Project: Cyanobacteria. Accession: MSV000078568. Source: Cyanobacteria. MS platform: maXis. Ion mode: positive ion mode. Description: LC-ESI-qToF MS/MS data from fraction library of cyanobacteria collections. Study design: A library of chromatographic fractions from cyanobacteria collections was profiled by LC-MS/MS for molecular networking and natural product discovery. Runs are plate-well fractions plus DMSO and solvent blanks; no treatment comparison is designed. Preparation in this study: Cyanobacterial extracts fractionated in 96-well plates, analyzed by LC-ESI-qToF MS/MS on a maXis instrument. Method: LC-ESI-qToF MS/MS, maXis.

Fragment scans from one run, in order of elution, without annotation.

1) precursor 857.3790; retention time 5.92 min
137.0569:10 138.8827:10 148.0063:10 313.1801:10 321.8866:10 381.1638:18 385.1474:12 395.1709:18 471.3214:10 486.1929:10 495.2100:17 571.2407:12 657.2803:22 667.2989:15 668.3094:10 753.3289:16 754.3674:10 857.3776:100

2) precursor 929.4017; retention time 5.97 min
281.0962:12 282.1043:12 395.1723:14 445.9710:12 453.1723:9 455.1891:17 471.2007:16 472.1984:11 481.2011:11 559.1730:9 568.2527:15 643.2559:22 653.2706:13 665.2032:9 741.3043:10 854.3286:10 857.3763:14 929.4018:100

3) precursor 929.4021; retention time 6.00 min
281.0988:6 367.1343:6 385.1483:9 395.1754:9 453.1755:9 454.1769:5 471.1887:12 481.2040:19 482.2068:7 557.2147:11 567.2421:10 568.2429:5 643.2538:9 653.2766:14 729.3036:5 739.3115:17 825.3502:8 929.3977:100

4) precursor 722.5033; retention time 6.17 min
121.0627:18 132.0608:18 133.0897:18 149.0951:17 158.9718:21 163.0757:17 247.2052:19 259.0785:17 290.1815:19 315.2042:19 341.2065:17 353.1619:17 353.2741:18 367.2049:21 492.8713:18 590.2347:20 707.5226:20 722.5077:100

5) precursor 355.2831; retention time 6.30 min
147.0754:2 214.1594:2 217.0584:2 226.9475:2 236.1691:2 285.1321:2 295.8680:2 303.2221:2 307.1509:2 313.2853:2 321.2473:3 331.2914:2 332.1324:2 353.2673:93 353.3852:2 355.2831:100

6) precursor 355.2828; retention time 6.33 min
103.0416:1 105.0759:2 120.8640:1 134.9122:2 180.0786:1 190.0961:2 218.0830:2 233.1173:2 236.9986:1 247.1330:1 297.0502:1 306.2899:2 315.0350:1 333.9666:1 345.8030:2 353.2228:2 353.2668:68 355.2828:100

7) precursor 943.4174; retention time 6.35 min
121.1047:10 158.9635:10 195.0590:10 214.9785:8 265.9632:10 281.1000:14 309.1230:20 310.1472:10 453.1684:10 466.1669:9 481.2016:8 495.2264:16 571.2281:14 581.2596:9 667.2779:13 753.3265:21 839.3595:18 943.4167:100

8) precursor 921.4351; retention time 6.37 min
155.0717:94 158.9668:53 169.0886:50 259.1215:83 294.9510:52 305.1588:75 359.1655:100 373.1903:73 414.8469:50 428.2002:59 473.2443:79 477.2455:57 517.2422:54 531.2349:52 546.9611:51 678.0145:50 791.4239:57 835.4058:59

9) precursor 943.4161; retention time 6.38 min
281.0972:18 323.1498:10 367.1332:12 381.1507:12 467.1879:17 471.1819:14 481.2057:15 485.1944:14 539.2073:8 557.2233:8 571.2352:9 581.2411:12 582.2691:10 643.2507:12 653.2752:9 667.2921:13 753.3275:13 943.4135:100

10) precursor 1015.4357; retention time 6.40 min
395.1780:6 396.1714:6 453.1731:12 454.1787:6 471.1911:8 481.2069:7 539.2148:7 558.2296:7 567.2344:26 643.2535:11 653.2831:14 729.2867:10 739.3144:13 815.3199:7 816.3370:9 911.3750:10 1011.4732:8 1015.4313:100

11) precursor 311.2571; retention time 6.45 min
52.9519:6 107.0457:6 112.0784:6 188.9180:6 222.1549:8 223.0784:7 230.8893:7 233.1600:6 264.9485:7 274.1168:6 279.2381:8 291.2388:9 292.2436:6 293.1255:7 309.1289:9 309.1715:7 309.2419:11 311.2566:100

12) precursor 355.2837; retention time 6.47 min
353.2675:21 355.2839:100

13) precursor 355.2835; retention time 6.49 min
353.2663:23 355.2835:100

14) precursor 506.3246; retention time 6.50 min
127.0344:8 161.1296:7 165.0872:7 259.1170:6 323.2298:6 327.1778:7 341.6699:6 342.1925:7 351.2310:7 422.1264:10 433.1564:6 449.7738:7 458.2765:6 465.0888:6 482.1536:7 488.3089:6 504.8224:8 506.3242:100

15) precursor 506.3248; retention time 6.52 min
141.0674:5 171.0705:7 184.0798:6 202.1236:5 206.9020:5 209.0320:5 259.1105:5 263.0047:6 277.0634:5 311.1959:6 335.0508:5 356.8518:5 381.1834:5 415.1710:5 434.3169:6 501.7523:6 504.3542:5 506.3244:100

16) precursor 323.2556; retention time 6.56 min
102.0941:8 107.0846:7 111.1174:5 129.0680:6 156.9831:6 161.0939:6 161.1296:7 171.9828:7 183.0713:6 247.2516:8 248.2133:7 265.2106:7 265.2787:7 287.2091:7 321.2043:6 321.2297:13 321.2969:12 323.2532:100

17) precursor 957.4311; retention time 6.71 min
281.1071:14 295.1128:11 305.1697:8 381.1490:11 401.2034:10 409.1744:9 453.1874:10 468.1938:9 495.2212:9 595.2694:12 658.2760:11 667.2854:12 672.2908:10 767.3420:8 843.3333:11 853.3872:10 854.3777:10 957.4282:100

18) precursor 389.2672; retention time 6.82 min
111.1182:3 117.0479:3 151.0992:3 183.2088:3 195.0394:3 197.1550:2 221.1503:4 309.1107:2 309.2039:100 309.6953:3 310.2071:18 311.2092:7 312.2011:2 335.0329:3 361.0452:3 371.1797:4 371.2487:2 389.2665:11

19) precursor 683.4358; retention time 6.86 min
155.0712:8 165.1689:6 215.0628:6 275.0594:6 309.1942:6 350.8988:6 355.2822:100 356.2828:15 385.8877:7 447.2150:6 525.2704:7 636.1541:7 641.7988:6 651.2418:7 665.3609:6 679.4616:7 681.4558:9 683.4308:47

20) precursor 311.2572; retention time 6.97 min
123.1171:5 133.1381:3 153.1296:3 168.8653:3 179.1770:4 181.1244:4 207.0544:3 208.9489:5 221.1593:4 222.1549:3 235.1975:4 273.2574:3 293.1391:4 305.1451:4 309.2034:37 309.2560:5 311.2563:100

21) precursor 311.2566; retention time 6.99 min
122.0573:2 125.0949:2 161.1349:2 175.1453:2 204.2119:2 221.1505:2 229.0784:1 230.1309:2 245.2408:2 248.9009:3 279.2415:1 293.2550:2 309.1297:3 309.1600:2 309.2025:12 311.2577:100

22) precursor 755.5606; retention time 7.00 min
128.9485:8 220.9434:11 238.1184:9 274.0378:11 287.1455:8 309.2064:8 318.1728:8 355.2832:100 356.2829:54 357.2936:19 377.1808:7 402.1207:7 402.9073:9 421.2905:13 431.9893:8 517.2201:8 580.5330:8 706.3048:8

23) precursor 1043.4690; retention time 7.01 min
257.9714:6 283.1023:7 309.2261:8 381.1565:8 385.1559:10 409.1863:7 481.2060:9 499.2531:7 520.0432:6 554.2090:7 571.2473:14 643.2678:6 667.2789:17 743.3275:13 839.4429:7 906.2509:7 940.4210:7 1043.4634:100

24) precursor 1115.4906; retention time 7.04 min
281.1001:13 428.2177:7 453.1615:7 471.1754:12 481.2151:6 558.2311:6 625.2400:6 667.2964:8 723.3948:7 729.2757:8 739.3318:8 743.3078:7 753.3300:26 839.3649:7 840.3729:8 906.7713:6 1011.4336:8 1115.4851:100

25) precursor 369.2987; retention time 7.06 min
125.1014:3 129.0726:2 133.0829:3 147.1175:2 150.0883:3 178.0916:3 195.0312:3 235.1972:3 235.9028:3 238.7358:3 277.1961:3 292.9309:3 316.2299:3 321.2221:3 327.1851:3 367.2279:3 367.2808:19 369.2969:100

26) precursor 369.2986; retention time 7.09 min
114.0657:3 171.1230:3 182.9075:3 201.9572:3 220.9286:3 267.1920:3 279.2715:3 293.2158:4 301.9552:3 314.0717:3 315.9969:3 326.0993:3 333.2689:3 341.1852:3 344.9970:3 366.6986:3 367.2822:26 369.2993:100

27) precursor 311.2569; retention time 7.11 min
95.0859:2 111.0421:2 138.0956:2 161.1021:2 164.9647:2 174.0513:2 202.0137:2 255.2395:2 258.1604:2 291.1389:2 292.1688:2 305.1661:2 308.7521:2 309.0795:2 309.1371:4 309.2044:10 309.2500:2 311.2575:100

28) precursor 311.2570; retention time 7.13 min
167.1083:2 189.1639:2 207.1744:2 208.9313:2 219.0919:2 229.0749:2 230.8918:2 265.1748:2 269.9735:2 270.7000:2 272.8754:2 297.7911:2 308.7436:2 309.1295:3 309.2041:13 309.2540:4 309.6985:2 311.2558:100

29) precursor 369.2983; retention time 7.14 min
119.0871:5 132.0447:4 159.0068:4 223.1523:5 227.1301:4 244.0324:4 264.2682:4 293.2101:4 311.0063:5 311.1291:4 311.2559:5 315.0239:4 324.3255:4 327.1947:5 348.1863:5 362.2029:4 367.2802:4 369.2971:100

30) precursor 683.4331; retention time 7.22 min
159.0599:6 243.9179:6 281.2405:9 287.1927:6 299.9732:5 307.0952:7 331.1684:6 355.2819:100 356.1348:5 356.2839:13 371.9230:6 419.2248:5 539.1931:5 545.2224:6 635.3528:6 669.4142:6 680.3655:6 683.4390:33

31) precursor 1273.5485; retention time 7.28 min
159.9646:9 200.9568:9 207.0829:14 226.9561:14 309.1263:10 327.1383:14 343.1873:9 613.2830:11 739.3124:16 815.3262:11 842.3746:10 862.8596:10 887.4818:10 906.9639:12 1057.8073:11 1094.7622:15 1192.6663:9 1273.5391:100

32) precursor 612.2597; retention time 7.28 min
183.0768:9 201.0641:9 210.0664:9 278.0915:10 281.0932:15 285.1016:9 311.2628:14 367.1336:11 368.1456:9 381.1600:13 467.1833:9 471.1820:11 481.2046:9 539.1969:9 609.2476:15 610.2405:11 610.7531:9 612.2534:100

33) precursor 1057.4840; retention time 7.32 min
226.9537:7 237.1000:7 337.1753:7 371.2212:7 495.2304:7 498.8955:9 509.2543:8 510.2418:8 523.2715:10 571.2304:7 595.2827:12 681.3044:9 695.3319:8 839.3867:7 867.4081:20 871.7704:8 953.4348:7 1057.4813:100

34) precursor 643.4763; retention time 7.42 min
158.9693:4 165.1256:4 173.0966:4 264.2263:4 273.2341:5 324.9354:4 325.1327:4 335.2114:4 355.2854:4 357.2066:4 369.3018:4 499.2103:6 554.3214:4 574.3054:5 599.1606:5 608.3789:4 640.4103:7 643.4748:100

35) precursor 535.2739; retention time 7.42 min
145.1075:8 224.1407:7 225.1698:8 226.9550:8 241.1034:9 241.1714:9 388.9830:7 446.2186:7 463.2065:8 491.2513:7 494.2423:8 515.2614:8 517.2599:12 518.2474:8 519.2718:8 533.1828:8 533.2609:8 535.2693:100

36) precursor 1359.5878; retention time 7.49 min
155.0683:7 174.0327:11 327.1492:8 374.2986:8 413.1665:8 567.2731:7 657.2549:7 746.2161:7 815.3024:7 825.3320:10 901.4166:9 907.2521:11 987.3954:13 1065.6157:7 1074.4332:8 1205.3751:8 1342.2421:7 1359.5781:100

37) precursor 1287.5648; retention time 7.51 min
160.1181:6 165.0053:7 254.9435:6 448.1840:6 481.1989:6 507.3003:6 567.2390:6 568.2613:6 654.2985:6 657.2761:6 729.2878:8 897.3990:6 899.1467:6 911.4586:6 916.3883:6 1097.5038:6 1215.5220:7 1287.5629:100

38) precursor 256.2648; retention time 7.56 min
97.0639:5 102.0918:4 113.1280:4 128.0572:4 172.1657:3 222.1696:5 239.1543:3 256.2630:100

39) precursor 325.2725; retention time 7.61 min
109.1022:3 165.9169:2 211.1758:2 224.1677:3 235.1974:3 244.8855:3 247.1299:2 256.1946:3 277.1003:3 280.9234:3 285.2767:3 285.7139:3 286.3089:3 287.2500:3 323.1980:2 323.3563:2 325.2713:100

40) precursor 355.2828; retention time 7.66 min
128.1088:7 187.0593:9 189.0626:6 206.1043:6 213.1292:8 252.2240:8 255.2389:7 288.9182:7 307.3841:7 314.9885:6 316.6615:6 332.3095:7 337.2657:6 353.1617:6 353.2680:42 353.3525:6 353.7379:7 355.2823:100

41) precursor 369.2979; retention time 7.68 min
129.0660:6 158.9670:14 176.1556:7 179.1827:8 184.8966:7 247.8596:5 258.8964:7 263.9291:6 280.9269:6 281.1004:7 317.3037:7 332.2921:6 341.2549:6 344.2509:6 354.4017:7 367.1979:7 367.2399:6 369.2986:100

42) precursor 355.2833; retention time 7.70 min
105.0433:4 158.9644:4 175.7911:4 178.0704:5 203.9076:4 220.9373:5 235.1730:4 240.2359:4 288.9208:5 293.7356:5 295.2801:4 296.2863:4 313.2928:7 337.1237:4 337.1603:4 338.3417:5 353.2673:17 355.2832:100

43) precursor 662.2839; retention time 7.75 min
154.0966:12 195.0650:12 201.0587:11 223.0917:13 245.0818:11 281.0954:22 299.1122:16 309.1354:15 371.1250:12 381.1602:15 454.9005:12 481.2004:12 542.7341:17 627.3164:11 659.2717:24 659.7776:16 660.2744:19 662.2833:100

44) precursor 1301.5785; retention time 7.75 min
90.9743:7 156.0719:6 227.9651:7 369.2143:7 371.1826:6 436.1570:7 470.2068:7 547.8976:9 553.2297:7 667.2880:7 744.3366:7 839.4321:8 923.7944:8 991.7285:7 1158.6230:7 1187.5457:7 1298.5986:8 1301.5736:100

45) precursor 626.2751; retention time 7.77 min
198.1149:4 201.0560:4 285.1828:5 309.1881:4 310.1337:4 323.1491:6 325.2717:100 326.2764:20 332.2705:4 413.3017:4 424.9044:5 495.2038:3 595.3434:4 596.2635:4 623.2646:6 624.3790:6 624.4439:8 626.2740:18

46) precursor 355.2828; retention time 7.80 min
143.9900:8 187.0568:7 207.1258:9 220.7833:6 226.0278:9 246.2294:7 267.2143:7 281.0666:7 295.7411:9 308.2085:7 313.2886:8 315.1054:7 323.1726:11 336.2628:9 336.7601:8 338.3488:7 353.2664:100 355.2818:88

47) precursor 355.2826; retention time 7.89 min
109.1043:5 187.0515:6 205.0717:5 211.2163:5 219.0510:6 224.9073:7 232.9351:7 255.1567:5 261.9153:6 280.2533:6 313.2914:8 322.8904:7 327.1170:6 331.3121:7 344.1876:6 352.1981:5 353.2668:13 355.2826:100

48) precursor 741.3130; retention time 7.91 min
133.0923:9 173.1362:9 221.1595:9 267.1985:9 281.0999:11 309.1233:9 321.1157:13 338.1188:10 395.1906:14 467.2039:13 471.1794:9 493.7124:9 567.2299:11 641.2725:22 689.2820:17 738.3174:13 738.8062:15 741.3130:100

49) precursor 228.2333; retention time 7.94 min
111.1155:5 128.0235:5 143.9306:4 145.1221:4 145.9308:6 147.0224:6 163.9362:4 182.1868:4 186.9594:7 198.1233:4 199.1106:4 210.2197:10 228.2311:100

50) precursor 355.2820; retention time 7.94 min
123.1150:7 129.9924:9 133.1014:8 272.8793:7 287.1962:7 288.9132:5 295.2694:10 296.2791:7 308.9221:7 313.2926:9 316.1915:8 352.2506:7 353.2080:9 353.2690:10 355.2809:100

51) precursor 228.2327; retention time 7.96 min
97.1012:4 105.9386:5 109.1070:5 110.0815:4 128.9507:4 143.9949:4 145.9317:11 163.9361:4 164.1120:4 172.1711:5 181.9476:4 185.1239:4 186.9571:8 198.0475:4 198.1176:4 204.9817:5 210.2217:5 228.2316:100

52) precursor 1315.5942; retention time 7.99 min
156.0719:5 289.1454:5 328.1472:6 329.1539:5 366.2868:6 483.2867:5 643.2833:7 719.8567:5 744.2984:5 769.3414:6 952.5798:6 973.8713:6 985.0831:5 1019.8599:6 1039.4399:5 1248.6184:6 1283.7373:6 1315.5869:100

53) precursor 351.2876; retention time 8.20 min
151.0944:6 151.1140:10 218.1707:7 234.0781:7 254.9719:6 277.7462:6 283.1924:8 292.2566:6 300.9074:6 304.9951:8 308.2675:6 313.2989:6 331.2654:6 333.3007:7 334.2752:6 349.1819:22 351.2881:100

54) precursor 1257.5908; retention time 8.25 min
135.0046:9 299.1980:8 301.2117:8 355.2898:7 367.1403:7 436.1898:7 443.2513:8 495.2296:9 498.1526:8 609.2581:7 643.3992:8 682.3072:9 771.3480:8 943.4387:8 968.4595:9 1085.5037:9 1252.6482:9 1257.5836:100

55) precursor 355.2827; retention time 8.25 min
99.0624:10 127.0928:7 141.1101:7 146.1186:8 199.9622:6 208.1497:8 220.9342:9 239.0866:7 249.1268:7 280.1198:7 294.1757:7 314.2970:10 330.8711:7 331.3093:9 340.9090:9 350.6905:8 353.2728:14 355.2807:100

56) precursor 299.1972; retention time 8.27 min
115.0370:4 151.0066:5 162.9691:4 171.0708:5 184.8883:4 192.0466:5 214.1860:4 217.0760:4 233.7437:5 237.2237:4 257.2473:9 258.2466:5 270.1539:6 281.1870:4 283.1862:6 297.2056:5 297.2465:6 299.1964:100

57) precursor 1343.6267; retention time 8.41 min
215.1187:7 226.9534:6 255.1191:7 259.1108:7 295.1210:11 339.2880:7 409.1914:7 487.2324:6 523.2526:7 592.8154:6 694.9202:10 796.4044:7 1003.9308:6 1026.1617:7 1027.2842:7 1039.4657:8 1139.5970:7 1343.6263:100

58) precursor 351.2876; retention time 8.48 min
93.0724:3 142.1239:3 151.0947:3 178.0678:2 185.8014:3 188.1337:3 195.1342:4 211.1208:3 216.9236:3 249.1929:3 295.0709:3 295.2692:3 331.3033:3 334.2358:3 340.7292:3 349.1841:23 349.2778:2 351.2883:100

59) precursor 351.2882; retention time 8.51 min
109.1065:2 131.0042:2 164.8651:2 257.1637:2 304.2247:2 309.2791:2 318.1623:3 322.2436:1 325.9412:2 331.3026:2 332.3031:2 334.1960:2 335.2593:2 348.3246:2 348.7816:2 349.1854:13 349.2776:2 351.2875:100

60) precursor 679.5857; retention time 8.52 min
161.0946:4 243.0702:3 302.2735:3 337.0108:3 351.2864:100 352.2878:30 352.3553:3 353.3018:11 514.2056:4 529.0465:3 540.2567:3 541.1731:3 587.8112:3 613.3284:3 635.4985:4 677.3356:3 677.4387:5 677.4731:6

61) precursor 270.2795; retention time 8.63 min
149.1365:9 172.0534:6 174.0984:7 211.0629:7 213.0365:6 229.0842:8 260.1273:8 270.2798:100

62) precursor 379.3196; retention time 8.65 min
151.1019:7 171.1331:5 181.1270:7 236.1750:7 265.2529:6 295.1528:7 295.1949:10 301.2045:6 317.1934:5 321.1580:6 331.2144:10 336.2544:6 338.3075:5 339.2171:5 339.3197:5 361.3062:6 363.2912:6 379.3170:100

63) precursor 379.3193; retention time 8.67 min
153.1224:2 157.1331:3 189.1672:3 195.1178:2 205.2002:3 235.1000:2 238.2353:3 241.2120:4 255.2683:3 274.1763:3 301.2088:4 337.3050:4 338.8805:2 348.2241:3 377.0844:3 377.1897:3 377.3395:2 379.3203:100

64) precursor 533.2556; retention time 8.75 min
120.0820:11 193.0851:11 243.1942:11 297.6750:11 460.2819:10 469.1890:11 485.1949:11 499.2154:15 501.2249:12 502.2393:10 505.2657:16 515.2468:34 516.2485:25 517.2506:15 530.4134:15 531.3513:18 531.3917:14 533.2567:100

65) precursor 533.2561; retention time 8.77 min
237.2194:6 407.2172:6 485.2020:8 486.1955:7 488.8199:7 493.3259:18 500.2155:13 505.2197:6 505.2624:6 506.2518:7 507.2786:8 515.2440:35 516.2455:17 517.2469:8 529.8173:7 530.4086:18 531.3980:7 533.2526:100

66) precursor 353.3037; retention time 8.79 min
143.0890:3 153.1667:3 160.1336:4 223.1202:4 254.1977:4 258.8933:3 260.1726:3 265.2598:3 266.3078:3 288.9190:3 293.2108:3 295.2695:3 301.2881:3 310.2249:3 339.1846:4 351.2578:3 351.2951:3 353.3035:100

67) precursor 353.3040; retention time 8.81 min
127.0909:2 139.1175:2 146.9165:2 147.1143:2 210.1854:2 263.1025:2 288.9194:2 289.2984:2 295.2767:2 303.2990:2 303.3302:2 331.3078:4 334.1310:2 345.1527:2 350.2931:2 350.8036:3 351.3068:2 353.3041:100

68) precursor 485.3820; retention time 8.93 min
172.1055:8 214.1212:9 221.1382:8 247.2077:9 267.1783:10 309.2433:8 313.2496:9 316.1836:8 331.0771:10 361.0183:8 375.1187:8 467.0091:9 482.2611:10 482.5552:11 483.2764:9 483.4916:8 483.7835:11 485.3798:100

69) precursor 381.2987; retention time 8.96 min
98.9851:5 106.9508:4 159.1124:4 161.0968:4 193.1927:4 215.0630:5 245.1562:5 290.1816:5 295.1936:4 300.2106:4 338.3413:4 342.6892:4 360.1153:3 378.2930:5 378.3445:4 379.2431:4 379.3182:4 381.2968:100

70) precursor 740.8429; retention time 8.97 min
176.9989:4 226.9498:12 244.0854:4 294.9338:3 337.1672:4 381.1567:4 381.2974:100 382.2976:28 385.2395:4 428.3648:4 430.9266:3 469.9201:3 470.9315:4 523.2522:4 704.3426:3 704.8709:3 737.5226:5 740.8526:7

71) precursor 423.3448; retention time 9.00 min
97.0973:7 109.1022:6 118.0795:9 161.0060:6 235.2096:7 270.9624:6 288.9259:7 309.0968:8 342.2002:6 353.3027:13 354.3081:6 366.6982:7 382.8644:8 420.4479:6 421.0317:6 421.2196:7 421.2972:7 423.3442:100

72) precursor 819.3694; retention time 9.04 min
181.0898:8 226.9530:7 227.9593:8 262.0960:7 323.1411:7 336.1310:7 353.2999:15 412.8679:7 426.3621:7 477.3813:7 485.3589:100 486.3661:63 486.4256:7 487.3663:25 498.8957:7 761.8200:7 815.5084:11 816.5196:19

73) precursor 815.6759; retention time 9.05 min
218.1386:7 223.0900:5 226.9465:7 327.1490:5 353.3042:8 362.9256:5 387.1715:6 415.9867:4 485.3596:100 486.3623:42 486.4328:8 487.3619:7 497.1800:4 617.3756:5 679.7878:5 698.8232:5 709.3324:5 783.3983:5

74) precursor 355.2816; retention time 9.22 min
157.1054:5 163.1444:5 165.0872:6 185.1887:6 200.9512:6 215.1448:6 216.0800:7 220.9342:7 227.1303:6 288.9201:12 295.2758:9 313.2851:6 313.3203:6 316.9488:7 331.3028:9 336.3273:5 353.2145:6 355.2806:100
